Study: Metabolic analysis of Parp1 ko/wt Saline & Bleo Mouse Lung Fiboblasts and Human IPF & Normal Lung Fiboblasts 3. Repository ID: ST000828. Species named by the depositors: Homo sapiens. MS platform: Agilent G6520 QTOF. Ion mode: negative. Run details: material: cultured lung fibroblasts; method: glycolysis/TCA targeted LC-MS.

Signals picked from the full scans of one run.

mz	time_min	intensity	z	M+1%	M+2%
319.234	4.70	9.4e2	-	-	-
327.162	4.70	8.0e2	-	-	-
279.382	4.70	5.6e2	-	-	-
134.897	4.71	6.8e2	-	-	-
252.205	4.71	6.2e2	-	-	-
291.216	4.71	5.7e2	-	-	-
337.198	4.73	1.2e3	-	-	-
341.195	4.73	1.2e3	-	-	-
208.070	4.73	9.8e2	-	-	-
969.003	4.73	6.5e2	-	-	-
298.999	4.75	9.3e2	-	-	-
241.074	4.75	9.0e2	-	-	-
249.034	4.75	8.7e2	-	-	-
256.380	4.75	7.4e2	-	-	-
796.014	4.76	6.4e2	-	-	-
278.220	4.78	9.6e2	-	-	-
230.993	4.78	7.6e2	-	-	-
345.245	4.78	6.5e2	-	-	-
253.360	4.78	5.6e2	-	-	-
796.021	4.80	9.8e2	-	-	-
353.045	4.80	6.6e2	-	-	-
836.538	4.80	6.2e2	-	-	-
347.010	4.81	1.2e3	-	-	-
593.976	4.81	7.5e2	-	-	-
356.173	4.83	1.1e3	-	-	-
235.179	4.83	1.1e3	-	-	-
239.201	4.83	7.7e2	-	-	-
311.288	4.83	6.8e2	-	-	-
559.303	4.83	6.7e2	-	-	-
835.530	4.85	1.2e3	-	-	-
188.036	4.85	9.5e2	-	-	-
189.005	4.85	7.1e2	-	-	-
380.993	4.85	5.6e2	-	-	-
533.287	4.86	7.4e2	-	-	-
219.037	4.86	6.0e2	-	-	-
176.042	4.88	1.1e3	-	-	-
863.560	4.88	9.8e2	-	-	-
834.520	4.88	8.3e2	-	-	-
342.156	4.90	9.7e2	-	-	-
343.157	4.90	5.8e2	-	-	-
152.931	4.90	5.7e2	-	-	-
239.126	4.91	1.3e3	-	-	-
319.229	4.91	6.9e2	-	-	-
271.084	4.91	6.5e2	-	-	-
766.533	4.91	6.5e2	-	-	-
833.516	4.93	1.4e3	-	-	-
129.091	4.93	9.1e2	-	-	-
1046.013	4.93	6.9e2	-	-	-
146.083	4.95	6.7e2	-	-	-
449.321	4.95	6.4e2	-	-	-
297.146	4.96	9.3e2	-	-	-
999.014	4.96	8.2e2	-	-	-
387.017	4.96	6.9e2	-	-	-
335.227	4.96	5.6e2	-	-	-
293.181	4.98	1.6e3	-	-	-
968.995	4.98	6.9e2	-	-	-
511.298	4.98	5.8e2	-	-	-
325.185	5.00	1.1e3	-	-	-
356.168	5.00	8.1e2	-	-	-
897.024	5.00	8.0e2	-	-	-
347.010	5.00	6.2e2	-	-	-
533.285	5.01	7.9e2	-	-	-
271.088	5.01	6.4e2	-	-	-
209.069	5.01	5.8e2	-	-	-
983.989	5.03	1.6e3	-	-	-
239.123	5.03	1.3e3	-	-	-
305.014	5.03	7.8e2	-	-	-
259.095	5.03	6.4e2	-	-	-
223.019	5.05	8.5e2	-	-	-
347.004	5.05	5.6e2	-	-	-
177.038	5.05	5.5e2	-	-	-
293.186	5.06	1.2e3	-	-	-
294.120	5.06	7.7e2	-	-	-
532.275	5.06	7.0e2	-	-	-
263.052	5.06	6.1e2	-	-	-
447.132	5.08	1.3e3	1	32	-
235.180	5.08	1.0e3	-	-	-
132.092	5.08	9.0e2	-	-	-
483.270	5.08	7.0e2	-	-	-
271.092	5.08	5.9e2	-	-	-
356.116	5.08	5.5e2	-	-	-
297.151	5.10	8.3e2	-	-	-
1036.068	5.10	5.9e2	-	-	-
153.031	5.11	1.4e3	-	-	-
244.064	5.11	1.1e3	-	-	-
243.196	5.11	9.8e2	-	-	-
943.507	5.11	8.3e2	-	-	-
959.478	5.11	6.2e2	-	-	-
300.258	5.11	6.1e2	-	-	-
195.139	5.13	6.7e2	-	-	-
143.032	5.13	5.6e2	-	-	-
299.001	5.15	1.1e3	-	-	-
603.956	5.15	7.6e2	-	-	-
223.022	5.16	6.6e2	-	-	-
223.169	5.18	1.2e3	-	-	-
300.261	5.18	8.7e2	-	-	-
529.264	5.18	5.9e2	-	-	-
305.021	5.20	1.1e3	-	-	-
183.005	5.20	9.7e2	-	-	-
347.010	5.20	7.4e2	-	-	-
239.197	5.20	7.4e2	-	-	-
225.185	5.21	1.1e3	-	-	-
150.933	5.21	9.0e2	-	-	-
367.103	5.21	7.1e2	-	-	-
225.083	5.21	6.2e2	-	-	-
531.271	5.23	1.5e3	-	-	-
507.271	5.23	1.3e3	1	32	-
169.069	5.23	7.6e2	-	-	-
271.086	5.23	6.9e2	-	-	-
92.928	5.23	6.1e2	-	-	-
309.177	5.23	6.1e2	-	-	-
481.257	5.23	5.9e2	-	-	-
152.037	5.23	5.7e2	-	-	-
116.169	5.25	1.0e3	-	-	-
243.194	5.26	8.6e2	-	-	-
244.064	5.26	8.2e2	-	-	-
215.164	5.26	7.3e2	-	-	-
294.113	5.26	6.1e2	-	-	-
449.326	5.26	5.9e2	-	-	-
377.087	5.28	1.2e3	-	-	-
305.023	5.28	8.2e2	-	-	-
417.071	5.28	7.0e2	-	-	-
152.934	5.28	6.0e2	-	-	-
214.188	5.30	7.5e2	-	-	-
136.889	5.30	7.0e2	-	-	-
335.232	5.30	5.8e2	-	-	-
198.070	5.30	5.6e2	-	-	-
265.146	5.31	6.6e2	-	-	-
1010.022	5.31	6.0e2	-	-	-
176.989	5.33	9.4e2	-	-	-
311.165	5.35	1.4e3	-	-	-
200.172	5.35	7.2e2	-	-	-
380.988	5.35	6.6e2	-	-	-
259.095	5.35	6.0e2	-	-	-
390.821	5.35	5.8e2	-	-	-
310.142	5.36	1.2e3	-	-	-
185.152	5.36	7.8e2	-	-	-
351.218	5.36	7.6e2	-	-	-
355.045	5.36	6.9e2	-	-	-
318.060	5.38	6.2e2	-	-	-
242.176	5.38	5.8e2	-	-	-
134.046	5.40	8.1e2	-	-	-
215.162	5.41	7.3e2	-	-	-
130.993	5.41	6.6e2	-	-	-
254.220	5.43	9.1e2	-	-	-
327.227	5.43	6.9e2	-	-	-
265.150	5.43	6.2e2	-	-	-
136.016	5.45	1.3e3	-	-	-
211.065	5.45	5.6e2	-	-	-
299.004	5.46	9.8e2	-	-	-
484.176	5.46	9.2e2	-	-	-
244.067	5.46	8.5e2	-	-	-
371.058	5.46	7.5e2	-	-	-
531.275	5.46	7.1e2	-	-	-
152.042	5.46	5.7e2	-	-	-
305.020	5.48	9.9e2	-	-	-
269.239	5.50	1.3e3	-	-	-
304.234	5.50	8.4e2	-	-	-
309.171	5.50	8.1e2	-	-	-
244.135	5.51	9.1e2	-	-	-
335.226	5.51	6.8e2	-	-	-
300.262	5.51	6.4e2	-	-	-
161.043	5.51	6.4e2	-	-	-
327.232	5.53	7.1e2	-	-	-
150.935	5.53	7.0e2	-	-	-
198.073	5.55	6.6e2	-	-	-
277.022	5.56	1.1e3	-	-	-
282.248	5.56	7.6e2	-	-	-
329.242	5.56	5.7e2	-	-	-
174.990	5.58	9.2e2	-	-	-
177.036	5.60	8.0e2	-	-	-
215.165	5.60	6.8e2	-	-	-
149.047	5.61	9.8e2	-	-	-
379.082	5.61	9.3e2	-	-	-
434.332	5.61	6.8e2	-	-	-
235.179	5.63	9.7e2	-	-	-
300.205	5.63	7.4e2	-	-	-
449.321	5.63	5.6e2	-	-	-
143.108	5.65	1.1e3	-	-	-
282.250	5.65	9.7e2	-	-	-
298.999	5.65	8.7e2	-	-	-
200.174	5.65	7.8e2	-	-	-
294.174	5.65	5.8e2	-	-	-
271.225	5.66	6.4e2	-	-	-
142.020	5.66	5.8e2	-	-	-
222.031	5.70	7.6e2	-	-	-
209.072	5.70	7.4e2	-	-	-
325.012	5.71	6.8e2	-	-	-
249.974	5.71	6.0e2	-	-	-
269.239	5.73	1.0e3	-	-	-
309.169	5.73	7.8e2	-	-	-
225.082	5.73	6.0e2	-	-	-
1046.005	5.75	1.0e3	-	-	-
294.176	5.75	5.7e2	-	-	-
193.052	5.76	1.5e3	-	-	-
223.020	5.76	1.0e3	-	-	-
200.172	5.76	6.5e2	-	-	-
344.134	5.80	1.3e3	-	-	-
311.165	5.80	8.4e2	-	-	-
228.201	5.80	7.1e2	-	-	-
